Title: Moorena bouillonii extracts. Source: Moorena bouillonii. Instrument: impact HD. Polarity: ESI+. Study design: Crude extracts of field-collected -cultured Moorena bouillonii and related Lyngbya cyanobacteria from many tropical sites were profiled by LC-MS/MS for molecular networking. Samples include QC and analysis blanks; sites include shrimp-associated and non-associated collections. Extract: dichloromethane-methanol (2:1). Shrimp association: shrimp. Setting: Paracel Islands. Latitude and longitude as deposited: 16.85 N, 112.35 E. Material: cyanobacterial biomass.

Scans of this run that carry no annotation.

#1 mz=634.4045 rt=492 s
156.1152 : 388 / 210.1314 : 1054 / 225.0563 : 1288 / 232.1150 : 667 / 239.0738 : 3201 / 352.1647 : 5176 / 353.1669 : 1218 / 355.2508 : 338 / 479.2693 : 3252 / 480.2697 : 602 / 573.4853 : 561 / 631.4852 : 318 / 632.3913 : 395 / 634.4043 : 10000

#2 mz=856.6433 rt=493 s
224.1463 : 178 / 239.0751 : 180 / 248.1122 : 544 / 262.1290 : 181 / 362.1895 : 271 / 366.1811 : 138 / 489.2905 : 226 / 602.3756 : 294 / 602.4408 : 184 / 616.4572 : 334 / 715.5172 : 115 / 743.5597 : 135 / 854.6284 : 157 / 856.6430 : 10000

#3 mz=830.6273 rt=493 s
210.1311 : 428 / 224.1480 : 1065 / 248.1101 : 280 / 262.1283 : 379 / 326.1934 : 182 / 362.1862 : 450 / 489.2892 : 226 / 576.4224 : 324 / 590.4424 : 228 / 602.3762 : 409 / 616.3889 : 188 / 703.5230 : 175 / 828.6152 : 209 / 830.6266 : 10000

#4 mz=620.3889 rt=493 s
224.1478 : 1622 / 239.0742 : 5674 / 366.1800 : 4919 / 367.1844 : 1012 / 393.9627 : 1641 / 413.9709 : 980 / 415.9662 : 929 / 455.9825 : 1637 / 475.9908 : 1333 / 477.9856 : 2524 / 479.2701 : 2202 / 540.0035 : 6982 / 558.0159 : 1968 / 620.3874 : 10000

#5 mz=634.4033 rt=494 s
156.1145 : 476 / 210.1310 : 1160 / 225.0557 : 985 / 232.1144 : 501 / 239.0729 : 3848 / 240.0777 : 553 / 352.1653 : 5991 / 353.1666 : 1019 / 479.2677 : 2942 / 480.2693 : 1019 / 573.4817 : 531 / 631.4976 : 338 / 632.3891 : 377 / 634.4030 : 10000

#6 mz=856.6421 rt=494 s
224.1460 : 130 / 248.1116 : 397 / 262.1266 : 126 / 362.1851 : 277 / 366.1808 : 150 / 475.3321 : 133 / 489.2882 : 415 / 602.3724 : 475 / 603.3775 : 143 / 616.3886 : 120 / 616.4581 : 197 / 743.5556 : 186 / 854.6228 : 153 / 856.6425 : 10000

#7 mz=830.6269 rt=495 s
165.0906 : 275 / 166.0787 : 297 / 210.1309 : 560 / 224.1471 : 1655 / 225.1503 : 266 / 248.1094 : 598 / 262.1282 : 764 / 326.1837 : 458 / 362.1897 : 439 / 489.2953 : 356 / 602.3726 : 281 / 616.3916 : 301 / 703.5323 : 228 / 830.6261 : 10000

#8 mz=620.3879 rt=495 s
224.1472 : 1354 / 239.0736 : 6519 / 331.9458 : 1008 / 366.1812 : 5093 / 367.1835 : 921 / 393.9638 : 1715 / 415.9681 : 963 / 455.9840 : 1486 / 475.9889 : 1832 / 477.9832 : 2351 / 479.2677 : 3018 / 540.0042 : 7788 / 558.0168 : 2235 / 620.3879 : 10000

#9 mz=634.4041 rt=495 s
156.1148 : 335 / 210.1322 : 1328 / 225.0564 : 1027 / 232.1158 : 728 / 239.0733 : 2925 / 240.0765 : 352 / 352.1642 : 4873 / 353.1697 : 849 / 479.2711 : 2627 / 480.2717 : 903 / 573.4847 : 424 / 631.4916 : 370 / 632.3818 : 398 / 634.4052 : 10000

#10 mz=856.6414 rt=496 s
239.0738 : 158 / 248.1110 : 362 / 262.1270 : 169 / 362.1831 : 300 / 366.1782 : 175 / 479.2639 : 222 / 489.2887 : 393 / 490.2942 : 145 / 602.3784 : 421 / 602.4521 : 156 / 616.4512 : 248 / 618.3775 : 123 / 743.5580 : 157 / 856.6412 : 10000

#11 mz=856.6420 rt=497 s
224.1481 : 201 / 248.1109 : 402 / 262.1281 : 182 / 362.1883 : 363 / 475.3345 : 179 / 479.2674 : 177 / 489.2940 : 209 / 490.2968 : 179 / 602.3759 : 455 / 602.4397 : 147 / 603.3785 : 176 / 616.3954 : 163 / 616.4586 : 224 / 856.6423 : 10000

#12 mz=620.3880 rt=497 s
224.1486 : 1735 / 239.0746 : 5225 / 366.1811 : 4619 / 367.1845 : 1060 / 393.9638 : 1348 / 413.9692 : 1000 / 455.9803 : 1208 / 475.9881 : 1259 / 477.9856 : 2465 / 479.2698 : 2429 / 540.0035 : 6108 / 558.0143 : 1899 / 617.4755 : 915 / 620.3884 : 10000

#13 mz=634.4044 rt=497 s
156.1165 : 585 / 210.1322 : 1287 / 225.0568 : 1515 / 232.1155 : 954 / 239.0745 : 4778 / 240.0760 : 329 / 352.1650 : 5303 / 353.1656 : 1071 / 479.2688 : 2253 / 480.2715 : 598 / 573.4828 : 290 / 631.5202 : 257 / 632.3878 : 280 / 634.4041 : 10000

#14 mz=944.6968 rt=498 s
210.1335 : 354 / 248.1150 : 211 / 262.1278 : 163 / 362.1826 : 328 / 363.1893 : 191 / 489.2878 : 640 / 490.2906 : 187 / 602.3755 : 2927 / 603.3784 : 837 / 604.3913 : 243 / 634.4059 : 221 / 635.4007 : 366 / 942.7111 : 229 / 944.6960 : 10000

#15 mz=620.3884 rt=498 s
224.1480 : 1320 / 239.0739 : 5371 / 331.9455 : 895 / 366.1804 : 4402 / 367.1845 : 830 / 393.9621 : 1646 / 413.9720 : 849 / 455.9823 : 1219 / 475.9898 : 1328 / 477.9847 : 2234 / 479.2684 : 2010 / 540.0048 : 5884 / 558.0134 : 2041 / 620.3873 : 10000

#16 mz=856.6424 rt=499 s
224.1484 : 203 / 248.1137 : 335 / 262.1325 : 140 / 362.1857 : 289 / 366.1792 : 287 / 475.3374 : 143 / 489.2919 : 330 / 490.2931 : 137 / 602.3777 : 366 / 603.3858 : 123 / 616.4594 : 276 / 715.5208 : 177 / 854.6238 : 125 / 856.6432 : 10000

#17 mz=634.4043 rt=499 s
156.1153 : 322 / 210.1320 : 1219 / 225.0574 : 941 / 232.1161 : 743 / 239.0751 : 3550 / 240.0741 : 293 / 250.1290 : 315 / 352.1646 : 4719 / 353.1666 : 800 / 479.2695 : 2078 / 480.2737 : 620 / 573.4853 : 358 / 632.3901 : 260 / 634.4045 : 10000

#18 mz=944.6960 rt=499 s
210.1306 : 263 / 224.1452 : 202 / 248.1127 : 365 / 362.1826 : 361 / 489.2895 : 435 / 602.3768 : 2627 / 603.3829 : 1176 / 604.3876 : 290 / 620.3943 : 237 / 634.3914 : 155 / 942.6784 : 243 / 944.6965 : 10000

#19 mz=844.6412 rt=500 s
210.1308 : 445 / 224.1465 : 183 / 248.1098 : 468 / 262.1301 : 434 / 362.1854 : 403 / 376.2040 : 213 / 489.2896 : 537 / 490.3857 : 224 / 602.3784 : 384 / 603.3748 : 171 / 604.4583 : 410 / 616.4019 : 203 / 842.6241 : 1964 / 844.6413 : 10000

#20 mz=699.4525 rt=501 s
123.0167 : 177 / 177.0689 : 220 / 181.0663 : 280 / 191.0874 : 438 / 224.1496 : 199 / 634.4027 : 352 / 635.4029 : 280 / 657.4431 : 1583 / 658.4409 : 860 / 659.4564 : 927 / 660.4555 : 381 / 697.5374 : 357 / 697.6160 : 594 / 699.4520 : 10000

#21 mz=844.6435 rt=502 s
210.1323 : 408 / 224.1495 : 258 / 248.1114 : 361 / 262.1295 : 209 / 362.1835 : 351 / 463.3348 : 191 / 489.2950 : 334 / 602.3749 : 430 / 603.3835 : 177 / 604.4570 : 301 / 616.4008 : 201 / 717.5438 : 163 / 842.6264 : 1360 / 844.6423 : 10000

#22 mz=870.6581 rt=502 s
248.1115 : 142 / 262.1287 : 387 / 362.1844 : 162 / 376.1987 : 167 / 489.2879 : 229 / 490.2893 : 151 / 516.3990 : 189 / 602.3754 : 277 / 603.3807 : 162 / 616.3949 : 224 / 616.4587 : 143 / 630.4703 : 377 / 868.6489 : 221 / 870.6575 : 10000

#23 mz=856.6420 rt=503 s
224.1467 : 219 / 239.0753 : 238 / 248.1118 : 550 / 362.1856 : 380 / 366.1807 : 430 / 475.3345 : 193 / 479.2697 : 253 / 489.2891 : 424 / 602.3776 : 714 / 603.3773 : 222 / 616.4545 : 267 / 715.5279 : 148 / 743.5565 : 145 / 856.6419 : 10000

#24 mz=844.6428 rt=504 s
210.1323 : 388 / 224.1476 : 224 / 248.1118 : 440 / 262.1260 : 223 / 362.1869 : 251 / 489.2930 : 253 / 590.4408 : 142 / 602.3760 : 425 / 603.3752 : 171 / 604.4556 : 221 / 616.3898 : 130 / 731.5568 : 165 / 842.6252 : 846 / 844.6425 : 10000

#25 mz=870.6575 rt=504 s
210.1317 : 122 / 224.1463 : 184 / 248.1112 : 288 / 262.1255 : 323 / 362.1885 : 252 / 376.2031 : 156 / 489.2914 : 260 / 602.3841 : 397 / 616.3969 : 183 / 630.4664 : 305 / 743.5491 : 119 / 744.5630 : 125 / 868.6552 : 264 / 870.6600 : 10000

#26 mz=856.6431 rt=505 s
224.1476 : 235 / 239.0744 : 153 / 248.1110 : 529 / 362.1852 : 357 / 366.1810 : 355 / 475.3391 : 148 / 479.2704 : 288 / 489.2863 : 289 / 602.3782 : 770 / 603.3824 : 221 / 616.4520 : 226 / 715.5235 : 119 / 854.6229 : 109 / 856.6427 : 10000

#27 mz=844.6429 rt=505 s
210.1331 : 291 / 224.1490 : 278 / 248.1095 : 463 / 262.1246 : 145 / 362.1844 : 353 / 463.3357 : 137 / 489.2892 : 276 / 590.4356 : 159 / 602.3812 : 477 / 603.3763 : 221 / 604.4529 : 343 / 605.4642 : 143 / 842.6248 : 469 / 844.6417 : 10000

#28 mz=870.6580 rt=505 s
224.1485 : 229 / 248.1100 : 291 / 262.1295 : 317 / 362.1808 : 149 / 376.2024 : 201 / 479.2812 : 118 / 489.2918 : 373 / 490.2915 : 189 / 602.3746 : 338 / 616.3891 : 156 / 630.4695 : 267 / 743.5597 : 245 / 868.6466 : 285 / 870.6597 : 10000

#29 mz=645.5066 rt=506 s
123.0166 : 287 / 224.1459 : 342 / 267.1070 : 329 / 268.1341 : 296 / 535.2941 : 312 / 585.4854 : 2812 / 586.4841 : 1719 / 587.4937 : 616 / 642.5046 : 308 / 642.5938 : 663 / 643.4605 : 321 / 643.5264 : 777 / 643.5969 : 574 / 645.5068 : 10000

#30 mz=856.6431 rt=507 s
224.1479 : 224 / 239.0737 : 197 / 248.1113 : 548 / 362.1852 : 359 / 366.1829 : 242 / 475.3355 : 139 / 479.2708 : 253 / 489.2890 : 278 / 602.3768 : 629 / 603.3818 : 253 / 616.4572 : 274 / 715.5271 : 170 / 743.5545 : 136 / 856.6424 : 10000
